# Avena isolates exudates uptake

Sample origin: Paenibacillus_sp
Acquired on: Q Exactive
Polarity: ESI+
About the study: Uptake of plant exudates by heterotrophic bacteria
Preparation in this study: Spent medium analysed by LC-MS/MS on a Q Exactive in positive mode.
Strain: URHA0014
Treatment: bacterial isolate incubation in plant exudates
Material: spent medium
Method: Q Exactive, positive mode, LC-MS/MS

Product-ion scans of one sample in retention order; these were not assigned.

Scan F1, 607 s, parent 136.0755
MZ,INTENSITY
91.0549,100
136.0759,76
119.0497,67
126.0550,6
89.0800,6
93.1054,4
55.9624,4

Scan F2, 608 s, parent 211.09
MZ,INTENSITY
166.0844,100
150.0895,7
90.0922,5

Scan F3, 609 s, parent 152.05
MZ,INTENSITY
152.0476,100
59.0740,23
58.0663,18
98.8855,2

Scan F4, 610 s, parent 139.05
MZ,INTENSITY
98.9760,100
116.9864,99
134.9968,63
121.0401,39
139.0504,22
56.9658,12
121.0291,10
71.9527,6
95.0611,5
74.0975,4

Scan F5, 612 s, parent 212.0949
MZ,INTENSITY
212.0950,100
166.0842,34
90.0922,7
167.0874,4
150.0891,2
88.0763,1
72.0815,1

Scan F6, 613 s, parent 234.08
MZ,INTENSITY
144.9933,100
234.0775,63
112.0738,22

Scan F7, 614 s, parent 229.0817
MZ,INTENSITY
229.0825,100
211.0718,53
143.0820,7
87.0449,3
125.0713,2
212.0751,2

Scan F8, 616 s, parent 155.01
MZ,INTENSITY
98.9849,100
155.0108,14
57.0346,12

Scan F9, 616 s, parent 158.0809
MZ,INTENSITY
100.0764,100
112.0763,92
130.0869,70
128.0713,50
114.0555,38
70.0661,30
74.9319,27
76.9290,26
58.0662,22
88.0765,22
140.0709,22
86.0607,19
56.0506,17
82.0660,15
158.0817,12
68.0503,12
142.0504,7
113.0718,5
70.0298,5
98.9763,5
116.9728,4
134.9971,4

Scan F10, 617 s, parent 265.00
MZ,INTENSITY
241.9881,100
265.0040,79
223.9778,36
256.0049,29
175.0396,6
219.0662,5
107.0496,4
184.9202,4

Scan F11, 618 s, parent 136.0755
MZ,INTENSITY
91.0551,100
136.0761,94
119.0497,68
126.0549,7
108.0453,5
92.0582,5
56.0505,5
120.0533,4
52.0430,4

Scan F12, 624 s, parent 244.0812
MZ,INTENSITY
130.0504,100
97.0291,50
226.0717,38
180.0657,22
84.0451,13
244.0828,4
142.0503,4
